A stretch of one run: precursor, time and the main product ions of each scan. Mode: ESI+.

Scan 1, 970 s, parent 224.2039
m/z & I \\
94.1038 & 199 \\
110.0860 & 289 \\
124.0923 & 164 \\
128.0642 & 86 \\
136.1538 & 108 \\
150.1954 & 302 \\
154.0060 & 162 \\
164.0456 & 237 \\
166.1844 & 64 \\
167.1787 & 260 \\
168.1052 & 310 \\
177.1423 & 68 \\
178.1784 & 139 \\
178.8014 & 120 \\
183.2256 & 198 \\
188.9402 & 651 \\
196.1648 & 55 \\
206.1258 & 1000 \\
207.0024 & 103 \\
208.0983 & 395 \\
209.9148 & 63 \\

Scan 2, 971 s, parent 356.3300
m/z & I \\
91.9437 & 74 \\
108.0450 & 123 \\
153.9829 & 77 \\
175.0334 & 64 \\
177.0262 & 87 \\
178.0606 & 71 \\
187.9561 & 67 \\
192.0997 & 76 \\
238.1289 & 69 \\
285.0123 & 450 \\
286.0128 & 1000 \\
287.0102 & 259 \\
326.0485 & 130 \\

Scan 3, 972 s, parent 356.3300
m/z & I \\
226.2350 & 60 \\
244.2355 & 102 \\
255.1543 & 119 \\
256.0253 & 138 \\
267.0485 & 234 \\
268.0731 & 320 \\
269.0069 & 215 \\
278.2199 & 58 \\
281.2632 & 59 \\
283.2402 & 66 \\
284.2282 & 94 \\
286.0780 & 69 \\
293.2582 & 68 \\
296.2930 & 156 \\
298.1522 & 81 \\
301.0374 & 77 \\
309.1943 & 90 \\
311.1984 & 1000 \\
313.2159 & 313 \\
314.2086 & 60 \\
320.3260 & 74 \\
324.3034 & 112 \\
326.1422 & 180 \\
328.1870 & 66 \\
338.3022 & 580 \\
339.2799 & 396 \\
340.0648 & 103 \\
356.3311 & 180 \\

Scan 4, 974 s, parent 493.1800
m/z & I \\
147.1182 & 29 \\
181.0278 & 32 \\
260.9951 & 344 \\
305.0222 & 22 \\
337.0273 & 127 \\
369.1866 & 349 \\
393.0908 & 582 \\
449.1535 & 1000 \\
493.1806 & 606 \\

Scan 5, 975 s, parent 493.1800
m/z & I \\
369.2005 & 1000 \\
393.0958 & 807 \\
437.1115 & 225 \\
449.1621 & 539 \\

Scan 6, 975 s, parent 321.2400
m/z & I \\
98.9858 & 6 \\
147.0224 & 11 \\
321.2427 & 1000 \\

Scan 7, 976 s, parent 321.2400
m/z & I \\
134.0726 & 47 \\
137.1607 & 47 \\
149.1505 & 61 \\
189.1910 & 45 \\
191.0998 & 68 \\
195.1111 & 56 \\
203.1321 & 59 \\
209.1654 & 94 \\
210.8669 & 45 \\
223.1890 & 44 \\
233.1511 & 72 \\
237.1680 & 62 \\
247.1881 & 84 \\
255.1975 & 70 \\
258.1888 & 131 \\
261.1855 & 120 \\
263.3256 & 53 \\
265.1705 & 101 \\
271.2312 & 49 \\
275.1945 & 150 \\
277.3112 & 46 \\
285.2798 & 177 \\
289.2096 & 105 \\
291.2274 & 79 \\
293.2665 & 68 \\
303.2128 & 1000 \\
304.2425 & 303 \\
312.3541 & 191 \\

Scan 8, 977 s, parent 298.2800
m/z & I \\
235.2643 & 38 \\
245.2136 & 28 \\
263.2420 & 109 \\
280.2558 & 149 \\
281.2722 & 1000 \\
281.9515 & 21 \\

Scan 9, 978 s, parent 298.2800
m/z & I \\
235.2089 & 37 \\
245.1978 & 35 \\
263.2391 & 122 \\
280.2600 & 146 \\
281.2350 & 1000 \\

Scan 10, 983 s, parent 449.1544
m/z & I \\
120.9834 & 98 \\
147.1182 & 91 \\
161.1335 & 17 \\
171.1285 & 17 \\
178.0415 & 19 \\
179.0496 & 117 \\
189.1637 & 19 \\
260.9949 & 682 \\
337.0267 & 388 \\
393.0904 & 790 \\
449.1530 & 1000 \\

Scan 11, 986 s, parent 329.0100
m/z & I \\
98.9853 & 1000 \\
174.9941 & 124 \\
176.9910 & 41 \\
195.0382 & 33 \\
268.2662 & 386 \\
312.2349 & 21 \\

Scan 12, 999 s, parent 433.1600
m/z & I \\
99.0623 & 29 \\
201.1971 & 70 \\
210.9386 & 39 \\
213.1370 & 23 \\
215.1788 & 62 \\
223.0977 & 91 \\
227.0027 & 56 \\
243.2091 & 27 \\
245.0061 & 137 \\
271.2402 & 48 \\
279.0157 & 367 \\
280.0551 & 35 \\
313.2522 & 32 \\
318.8911 & 65 \\
320.9165 & 771 \\
322.0175 & 40 \\
322.8800 & 396 \\
335.2307 & 112 \\
345.0453 & 33 \\
369.3009 & 26 \\
373.1383 & 29 \\
377.0359 & 1000 \\
378.0558 & 52 \\
388.3557 & 49 \\
397.2520 & 47 \\
415.2879 & 140 \\
416.2873 & 68 \\
424.9107 & 55 \\

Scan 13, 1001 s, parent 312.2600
m/z & I \\
183.1028 & 1000 \\
239.2614 & 56 \\
240.2389 & 196 \\
258.3221 & 21 \\
277.2739 & 77 \\
280.2479 & 30 \\
294.2476 & 225 \\
295.2581 & 205 \\

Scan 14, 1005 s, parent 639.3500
m/z & I \\
293.3567 & 27 \\
311.3696 & 29 \\
387.2707 & 30 \\
433.2099 & 83 \\
471.1915 & 24 \\
526.4033 & 21 \\
527.2520 & 36 \\
574.9594 & 33 \\
581.0569 & 36 \\
582.3608 & 167 \\
583.2869 & 1000 \\
584.4540 & 22 \\
595.1680 & 68 \\
596.3127 & 29 \\
609.3362 & 25 \\
617.3701 & 26 \\
621.2177 & 179 \\
622.2775 & 225 \\
630.8793 & 44 \\

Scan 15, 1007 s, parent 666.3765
m/z & I \\
215.1451 & 26 \\
223.0544 & 31 \\
271.2085 & 67 \\
279.1173 & 87 \\
335.1804 & 106 \\
433.1587 & 42 \\
453.1271 & 72 \\
509.1902 & 408 \\
565.2538 & 159 \\
621.3163 & 1000 \\

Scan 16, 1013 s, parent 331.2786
m/z & I \\
99.0931 & 36 \\
145.0837 & 25 \\
175.0892 & 61 \\
177.0433 & 76 \\
191.1267 & 40 \\
203.1380 & 49 \\
207.0942 & 21 \\
219.2036 & 50 \\
228.0656 & 29 \\
231.2150 & 37 \\
252.9728 & 1000 \\
254.0776 & 87 \\
254.9399 & 546 \\
259.1450 & 80 \\
269.2933 & 22 \\
270.2894 & 99 \\
271.2262 & 136 \\
273.1107 & 33 \\
275.1362 & 101 \\
276.0591 & 29 \\
285.2463 & 38 \\
289.1490 & 44 \\
295.2152 & 37 \\
299.1268 & 54 \\
303.1497 & 33 \\
313.2855 & 347 \\
314.1975 & 102 \\
323.1387 & 28 \\

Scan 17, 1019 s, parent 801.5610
m/z & I \\
203.1283 & 67 \\
219.1090 & 1000 \\
220.1017 & 35 \\
503.7852 & 22 \\
560.3815 & 57 \\
561.3167 & 27 \\
728.5522 & 51 \\
744.5880 & 23 \\
756.4736 & 28 \\
782.6578 & 50 \\
783.6320 & 102 \\
784.5637 & 346 \\

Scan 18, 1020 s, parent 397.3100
m/z & I \\
95.0858 & 76 \\
97.0830 & 46 \\
121.1025 & 165 \\
137.1338 & 57 \\
149.1337 & 93 \\
159.0817 & 162 \\
159.1204 & 57 \\
163.1496 & 139 \\
175.1497 & 77 \\
177.1652 & 157 \\
183.9980 & 54 \\
187.1503 & 84 \\
189.1649 & 170 \\
223.0542 & 1000 \\
241.0648 & 432 \\
265.8245 & 58 \\
292.1908 & 55 \\
325.3113 & 57 \\
340.2979 & 64 \\
341.2506 & 68 \\
351.3035 & 72 \\
379.2274 & 66 \\
379.2976 & 85 \\
385.7144 & 60 \\
397.3147 & 968 \\

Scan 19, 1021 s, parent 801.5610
m/z & I \\
203.1019 & 91 \\
219.1387 & 1000 \\
219.8658 & 33 \\
386.2305 & 22 \\
503.9195 & 22 \\
534.4517 & 21 \\
559.5936 & 51 \\
573.6017 & 22 \\
643.2592 & 39 \\
660.9264 & 24 \\
672.6266 & 32 \\
715.7654 & 46 \\
719.2084 & 22 \\
720.0763 & 27 \\
728.1063 & 68 \\
728.7299 & 34 \\
733.0289 & 21 \\
757.2120 & 33 \\
757.9703 & 22 \\
781.3784 & 25 \\
782.8179 & 36 \\
783.9114 & 203 \\
784.5713 & 259 \\
785.3640 & 20 \\

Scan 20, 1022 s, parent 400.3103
m/z & I \\
195.1066 & 22 \\
199.1997 & 30 \\
200.1433 & 51 \\
299.3724 & 81 \\
300.2190 & 148 \\
301.1739 & 302 \\
301.9131 & 24 \\
303.3389 & 25 \\
327.2064 & 67 \\
329.2962 & 44 \\
341.2289 & 35 \\
355.1516 & 57 \\
356.3279 & 202 \\
364.9952 & 74 \\
366.2878 & 44 \\
373.3251 & 38 \\
380.1452 & 47 \\
383.2902 & 255 \\
384.3116 & 1000 \\
392.8936 & 44 \\

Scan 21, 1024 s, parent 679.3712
m/z & I \\
224.2641 & 220 \\
236.9479 & 108 \\
255.1018 & 93 \\
336.2299 & 172 \\
394.1785 & 137 \\
423.2240 & 201 \\
425.3890 & 125 \\
463.3852 & 110 \\
489.1167 & 146 \\
503.2688 & 108 \\
532.3668 & 179 \\
537.9059 & 135 \\
570.1477 & 160 \\
578.2665 & 83 \\
580.9328 & 110 \\
581.7584 & 242 \\
591.2850 & 192 \\
620.0312 & 155 \\
621.3373 & 235 \\
623.3586 & 448 \\
625.1844 & 129 \\
633.2817 & 363 \\
647.5377 & 194 \\
652.1013 & 98 \\
657.8214 & 135 \\
661.2349 & 1000 \\
662.3977 & 430 \\
670.3705 & 489 \\

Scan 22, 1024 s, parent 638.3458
m/z & I \\
337.0249 & 43 \\
393.0909 & 88 \\
394.0935 & 83 \\
470.1233 & 21 \\
525.1860 & 81 \\
526.1879 & 252 \\
581.2493 & 133 \\
582.2516 & 1000 \\

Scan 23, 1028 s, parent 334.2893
m/z & I \\
92.0580 & 209 \\
98.0114 & 210 \\
98.9529 & 164 \\
121.0285 & 232 \\
159.0820 & 360 \\
161.8152 & 177 \\
178.8215 & 181 \\
222.1512 & 543 \\
223.0538 & 653 \\
241.0641 & 269 \\
241.2697 & 237 \\
278.2143 & 1000 \\
316.2677 & 563 \\

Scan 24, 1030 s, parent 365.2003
m/z & I \\
155.0594 & 46 \\
195.2078 & 104 \\
196.2464 & 126 \\
197.1929 & 129 \\
199.0797 & 105 \\
263.1420 & 82 \\
267.0219 & 523 \\
273.2259 & 53 \\
276.2342 & 42 \\
277.2747 & 113 \\
283.0568 & 53 \\
291.1451 & 41 \\
293.2177 & 138 \\
301.1340 & 73 \\
302.2499 & 36 \\
305.3056 & 173 \\
307.3195 & 84 \\
309.1485 & 251 \\
319.3266 & 176 \\
320.3801 & 379 \\
321.3255 & 81 \\
329.2831 & 60 \\
333.2158 & 236 \\
334.0529 & 94 \\
337.2294 & 193 \\
347.2399 & 1000 \\
348.3812 & 172 \\
349.1391 & 176 \\

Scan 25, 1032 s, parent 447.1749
m/z & I \\
117.0227 & 22 \\
146.9943 & 59 \\
159.0056 & 46 \\
176.9641 & 274 \\
185.1690 & 38 \\
195.0973 & 22 \\
215.0952 & 167 \\
223.0029 & 61 \\
241.1378 & 353 \\
243.1560 & 25 \\
258.9943 & 85 \\
271.1945 & 167 \\
279.1053 & 179 \\
305.0144 & 36 \\
331.1481 & 37 \\
335.0870 & 576 \\
361.0847 & 238 \\
387.2098 & 63 \\
391.0971 & 1000 \\
391.8367 & 26 \\
417.1465 & 424 \\
418.2038 & 32 \\
429.3138 & 36 \\
431.1752 & 53 \\

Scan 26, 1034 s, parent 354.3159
m/z & I \\
103.0720 & 1000 \\
141.1033 & 33 \\
163.1867 & 36 \\
175.1009 & 396 \\
198.2435 & 44 \\
211.2361 & 29 \\
267.0402 & 420 \\
269.0878 & 31 \\
273.1135 & 29 \\
279.1136 & 60 \\
280.1555 & 220 \\
281.2427 & 30 \\
282.2192 & 30 \\
285.0497 & 70 \\
291.1639 & 90 \\
294.1349 & 122 \\
295.2483 & 53 \\
296.1300 & 46 \\
298.1660 & 162 \\
308.3115 & 40 \\
309.2806 & 77 \\
312.2316 & 30 \\
318.2019 & 54 \\
319.1318 & 104 \\
325.0937 & 119 \\
336.1881 & 579 \\
337.2170 & 689 \\
339.0656 & 31 \\

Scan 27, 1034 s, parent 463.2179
m/z & I \\
95.0266 & 31 \\
147.1181 & 60 \\
155.1633 & 25 \\
210.9474 & 31 \\
242.1259 & 25 \\
255.2008 & 25 \\
275.0110 & 461 \\
319.1520 & 22 \\
321.0320 & 30 \\
333.3258 & 24 \\
351.0426 & 204 \\
369.1684 & 220 \\
377.0912 & 35 \\
407.1062 & 1000 \\

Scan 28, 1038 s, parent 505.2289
m/z & I \\
265.2371 & 45 \\
283.0919 & 50 \\
286.0555 & 48 \\
298.1654 & 87 \\
299.0311 & 85 \\
309.2156 & 54 \\
412.1070 & 43 \\
417.1160 & 77 \\
430.2963 & 77 \\
433.2689 & 48 \\
444.2712 & 135 \\
445.3138 & 191 \\
447.3321 & 173 \\
448.2994 & 63 \\
449.2183 & 162 \\
460.4873 & 59 \\
461.2304 & 114 \\
462.2212 & 98 \\
470.3167 & 100 \\
473.4467 & 44 \\
475.2880 & 63 \\
477.1632 & 56 \\
481.3606 & 42 \\
486.7685 & 95 \\
487.4133 & 696 \\
488.3324 & 1000 \\
490.4103 & 53 \\
496.7460 & 203 \\

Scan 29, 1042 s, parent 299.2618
m/z & I \\
199.1431 & 62 \\
211.1705 & 27 \\
227.2424 & 22 \\
246.2209 & 35 \\
253.1376 & 30 \\
264.2325 & 133 \\
281.2469 & 328 \\
282.2663 & 1000 \\
282.9604 & 21 \\

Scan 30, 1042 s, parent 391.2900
m/z & I \\
117.0112 & 112 \\
138.1131 & 27 \\
147.0213 & 61 \\
149.0249 & 905 \\
153.1681 & 28 \\
159.0827 & 47 \\
164.1628 & 25 \\
165.0301 & 30 \\
167.0358 & 134 \\
177.0331 & 94 \\
179.0523 & 33 \\
185.0050 & 27 \\
188.1846 & 28 \\
215.1459 & 47 \\
223.0542 & 1000 \\
233.1525 & 26 \\
241.0651 & 120 \\
279.1172 & 327 \\
297.1282 & 240 \\
305.0369 & 119 \\
335.0481 & 765 \\
343.0903 & 98 \\
361.0995 & 366 \\

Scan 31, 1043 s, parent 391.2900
m/z & I \\
71.0770 & 206 \\
113.0758 & 370 \\
148.9782 & 739 \\
149.8765 & 25 \\
167.0094 & 199 \\
177.0735 & 23 \\
185.1171 & 29 \\
215.1379 & 27 \\
223.0071 & 83 \\
247.1571 & 24 \\
261.1196 & 178 \\
279.0898 & 1000 \\
279.9477 & 33 \\
305.1478 & 37 \\
331.1923 & 44 \\
334.9873 & 716 \\
336.0480 & 42 \\
349.1678 & 25 \\
361.1714 & 124 \\
373.1805 & 224 \\
374.3574 & 57 \\

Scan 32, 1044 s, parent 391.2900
m/z & I \\
113.1374 & 341 \\
148.9858 & 909 \\
160.9626 & 23 \\
167.0415 & 206 \\
177.0461 & 22 \\
185.1837 & 38 \\
195.1191 & 22 \\
215.1062 & 27 \\
223.1201 & 89 \\
228.1796 & 22 \\
247.0971 & 32 \\
261.0549 & 222 \\
279.1511 & 1000 \\
305.1277 & 27 \\
317.0946 & 43 \\
319.2836 & 28 \\
328.2010 & 22 \\
331.3133 & 21 \\
333.3194 & 29 \\
335.0028 & 994 \\
336.0480 & 80 \\
346.2405 & 26 \\
355.3414 & 37 \\
361.1443 & 190 \\
373.2370 & 297 \\
374.2118 & 86 \\

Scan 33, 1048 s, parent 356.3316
m/z & I \\
101.9155 & 85 \\
108.0457 & 102 \\
181.9420 & 73 \\
192.8963 & 80 \\
269.7005 & 86 \\
280.2621 & 74 \\
285.0129 & 375 \\
286.0127 & 1000 \\
310.0492 & 82 \\
320.2581 & 282 \\
326.0434 & 196 \\
338.1021 & 92 \\

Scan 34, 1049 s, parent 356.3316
m/z & I \\
183.2035 & 38 \\
194.1197 & 48 \\
200.1764 & 97 \\
213.1867 & 37 \\
226.2138 & 43 \\
227.1130 & 621 \\
249.1721 & 49 \\
253.2222 & 97 \\
255.1015 & 150 \\
256.2034 & 172 \\
257.1287 & 75 \\
268.0748 & 302 \\
269.0592 & 99 \\
271.0104 & 59 \\
288.2877 & 81 \\
289.1526 & 55 \\
293.1628 & 82 \\
296.2828 & 151 \\
297.2932 & 52 \\
300.2555 & 198 \\
310.3147 & 127 \\
311.2449 & 1000 \\
312.0067 & 80 \\
320.1845 & 446 \\
321.2876 & 70 \\
325.9085 & 81 \\
338.3380 & 509 \\
339.4223 & 997 \\

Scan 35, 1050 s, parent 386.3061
m/z & I \\
120.8509 & 86 \\
144.9987 & 88 \\
178.0318 & 91 \\
200.0965 & 88 \\
232.9131 & 95 \\
242.7700 & 78 \\
247.7668 & 85 \\
283.2693 & 103 \\
311.0861 & 963 \\
386.3014 & 1000 \\

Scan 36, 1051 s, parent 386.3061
m/z & I \\
139.1025 & 61 \\
179.1703 & 41 \\
205.0089 & 40 \\
231.1748 & 50 \\
241.2383 & 147 \\
242.2249 & 53 \\
252.9565 & 47 \\
256.1835 & 61 \\
268.2876 & 87 \\
274.1408 & 53 \\
283.2781 & 106 \\
284.9223 & 69 \\
298.2395 & 92 \\
301.1341 & 48 \\
323.3542 & 383 \\
326.0603 & 128 \\
326.9870 & 87 \\
331.2277 & 300 \\
341.3248 & 560 \\
344.0238 & 112 \\
351.1397 & 191 \\
354.3668 & 92 \\
364.9034 & 66 \\
368.2835 & 651 \\
369.3345 & 1000 \\
370.6972 & 59 \\
377.1393 & 130 \\
377.9402 & 193 \\

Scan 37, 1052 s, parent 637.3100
m/z & I \\
147.1184 & 28 \\
239.0489 & 22 \\
337.0265 & 116 \\
369.1860 & 25 \\
393.0899 & 254 \\
469.1218 & 62 \\
525.1849 & 421 \\
581.2485 & 1000 \\
637.3119 & 94 \\

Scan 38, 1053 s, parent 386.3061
m/z & I \\
137.1335 & 60 \\
201.1712 & 51 \\
213.1821 & 109 \\
227.2185 & 83 \\
239.2352 & 71 \\
240.8731 & 118 \\
243.1930 & 74 \\
271.2077 & 61 \\
283.2723 & 82 \\
294.3221 & 66 \\
297.2427 & 99 \\
298.3014 & 132 \\
299.2609 & 110 \\
314.2268 & 95 \\
323.2744 & 336 \\
327.1913 & 67 \\
331.1326 & 239 \\
333.1759 & 71 \\
341.2681 & 699 \\
343.1693 & 73 \\
344.3365 & 89 \\
350.3773 & 98 \\
351.1143 & 64 \\
357.1754 & 56 \\
365.0440 & 52 \\
368.3429 & 639 \\
369.2870 & 1000 \\
377.7672 & 53 \\

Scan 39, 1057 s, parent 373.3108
m/z & I \\
119.0789 & 56 \\
133.1453 & 138 \\
147.0754 & 266 \\
149.0331 & 42 \\
157.1175 & 115 \\
165.1351 & 163 \\
175.1606 & 118 \\
179.1505 & 42 \\
182.1193 & 832 \\
187.1528 & 37 \\
211.1725 & 62 \\
212.2035 & 114 \\
227.2328 & 125 \\
228.1747 & 1000 \\
261.3144 & 36 \\
310.1836 & 30 \\
312.2944 & 30 \\
313.2716 & 72 \\
314.2812 & 31 \\
317.2145 & 90 \\
327.3256 & 229 \\
328.2482 & 242 \\
337.3156 & 63 \\
341.2530 & 56 \\
345.3407 & 96 \\
355.3857 & 255 \\
356.2529 & 130 \\
357.1030 & 482 \\

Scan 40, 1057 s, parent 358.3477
m/z & I \\
99.9601 & 53 \\
116.0541 & 1000 \\
142.1136 & 71 \\
154.1639 & 50 \\
184.8489 & 55 \\
191.1089 & 306 \\
229.9754 & 433 \\
269.2513 & 62 \\
287.0083 & 94 \\
288.0117 & 76 \\
294.9150 & 51 \\
344.8746 & 61 \\

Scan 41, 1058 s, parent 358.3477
m/z & I \\
116.0378 & 25 \\
134.0626 & 26 \\
191.1313 & 239 \\
212.1929 & 31 \\
245.2028 & 26 \\
246.2985 & 35 \\
251.2846 & 31 \\
263.2218 & 56 \\
269.0287 & 66 \\
272.2513 & 32 \\
275.1556 & 32 \\
281.3119 & 34 \\
283.2206 & 24 \\
284.1889 & 34 \\
285.2047 & 29 \\
295.1315 & 26 \\
296.0224 & 39 \\
298.3724 & 56 \\
312.2791 & 65 \\
313.3185 & 1000 \\
316.2825 & 40 \\
320.2340 & 33 \\
322.3556 & 38 \\
323.2415 & 34 \\
326.2556 & 43 \\
330.2507 & 95 \\
340.1559 & 367 \\
341.2053 & 311 \\

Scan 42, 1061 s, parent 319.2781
m/z & I \\
89.0811 & 183 \\
107.0693 & 24 \\
112.9953 & 20 \\
127.0038 & 89 \\
133.0551 & 292 \\
135.0761 & 32 \\
151.0296 & 1000 \\
191.1689 & 25 \\
193.0837 & 33 \\
205.1502 & 23 \\
209.0299 & 42 \\
221.1916 & 20 \\
237.2310 & 27 \\
241.1505 & 46 \\
249.1975 & 46 \\
257.2698 & 236 \\
259.1523 & 43 \\
263.1122 & 134 \\
273.2574 & 69 \\
277.1075 & 42 \\
283.1883 & 31 \\
287.2971 & 34 \\
291.2464 & 66 \\
301.1943 & 425 \\
302.2366 & 102 \\
303.3544 & 30 \\
319.2823 & 638 \\

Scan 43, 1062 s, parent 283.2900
m/z & I \\
109.0833 & 28 \\
111.1039 & 24 \\
128.0552 & 22 \\
137.0723 & 22 \\
143.1172 & 22 \\
149.1231 & 33 \\
150.1550 & 27 \\
171.1867 & 23 \\
177.1744 & 22 \\
178.1319 & 24 \\
199.2496 & 32 \\
213.2304 & 32 \\
227.2464 & 45 \\
241.1549 & 55 \\
247.2798 & 86 \\
248.2293 & 659 \\
265.2448 & 232 \\
266.2655 & 1000 \\

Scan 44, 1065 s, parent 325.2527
m/z & I \\
114.0945 & 128 \\
180.1732 & 36 \\
196.0865 & 63 \\
212.1165 & 77 \\
226.2683 & 34 \\
253.2751 & 90 \\
269.2551 & 32 \\
271.2793 & 22 \\
277.2554 & 30 \\
279.1826 & 36 \\
289.2830 & 131 \\
290.2051 & 1000 \\
293.2615 & 37 \\
294.2112 & 324 \\
307.2205 & 382 \\
308.2010 & 49 \\

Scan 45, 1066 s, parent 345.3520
m/z & I \\
105.1437 & 191 \\
111.0747 & 208 \\
111.0874 & 196 \\
266.7180 & 192 \\
277.8155 & 198 \\
293.1924 & 187 \\
298.2162 & 321 \\
313.2230 & 1000 \\
327.2362 & 484 \\
328.1953 & 322 \\

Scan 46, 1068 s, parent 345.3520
m/z & I \\
131.1646 & 31 \\
155.0884 & 62 \\
171.2153 & 42 \\
215.1782 & 37 \\
217.0617 & 34 \\
233.1866 & 32 \\
251.0729 & 110 \\
253.2624 & 53 \\
259.1583 & 42 \\
271.1945 & 40 \\
275.3282 & 29 \\
282.2817 & 186 \\
285.3308 & 32 \\
287.1712 & 113 \\
289.1586 & 45 \\
291.1451 & 29 \\
298.2701 & 151 \\
299.2559 & 63 \\
300.3100 & 1000 \\
301.0765 & 67 \\
309.2874 & 48 \\
313.2908 & 428 \\
315.1526 & 92 \\
316.2957 & 52 \\
317.1789 & 51 \\
318.2641 & 33 \\
327.2968 & 662 \\
328.2098 & 201 \\

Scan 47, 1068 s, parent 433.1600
m/z & I \\
91.0553 & 12 \\
98.9853 & 421 \\
133.1026 & 13 \\
147.1183 & 189 \\
151.0168 & 16 \\
159.0222 & 8 \\
159.0820 & 15 \\
161.1339 & 21 \\
163.0172 & 25 \\
181.0280 & 8 \\
189.1659 & 21 \\
208.9551 & 38 \\
210.9521 & 51 \\
215.1449 & 29 \\
223.0542 & 51 \\
226.9896 & 15 \\
244.9999 & 306 \\
279.1174 & 33 \\
321.0319 & 103 \\
377.0952 & 154 \\
417.0934 & 10 \\
433.1584 & 1000 \\

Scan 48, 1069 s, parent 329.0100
m/z & I \\
98.9853 & 1000 \\
115.0876 & 27 \\
174.9940 & 210 \\
176.9909 & 113 \\
195.0380 & 72 \\
252.9996 & 37 \\
268.2662 & 689 \\
311.2042 & 24 \\

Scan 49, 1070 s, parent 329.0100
m/z & I \\
175.0099 & 89 \\
177.0468 & 47 \\
187.2051 & 21 \\
250.9736 & 517 \\
253.0000 & 1000 \\
257.2035 & 71 \\
268.2615 & 828 \\
269.1688 & 57 \\
283.3254 & 36 \\
284.3388 & 23 \\
287.2287 & 25 \\
297.2553 & 42 \\
299.2678 & 21 \\
301.2863 & 26 \\
311.2585 & 283 \\
312.2377 & 37 \\

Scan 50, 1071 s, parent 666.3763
m/z & I \\
215.1452 & 33 \\
223.0541 & 32 \\
271.2084 & 63 \\
279.1173 & 91 \\
335.1804 & 103 \\
433.1583 & 44 \\
453.1279 & 60 \\
509.1902 & 370 \\
565.2537 & 162 \\
621.3165 & 1000 \\

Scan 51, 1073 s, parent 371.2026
m/z & I \\
101.0609 & 66 \\
116.9692 & 15 \\
159.0223 & 231 \\
165.0329 & 27 \\
183.0437 & 8 \\
195.0381 & 81 \\
211.0539 & 23 \\
215.0853 & 324 \\
271.1490 & 8 \\
310.9998 & 7 \\
371.2020 & 1000 \\

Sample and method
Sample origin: Mus musculus
Mass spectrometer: LTQ Orbitrap Velos
Preparation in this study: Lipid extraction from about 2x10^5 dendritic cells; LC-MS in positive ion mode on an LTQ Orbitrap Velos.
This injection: time: 8 h; material: dendritic cells; method: lipidomics, positive mode, LTQ Orbitrap Velos; treatment: mock inoculum
Data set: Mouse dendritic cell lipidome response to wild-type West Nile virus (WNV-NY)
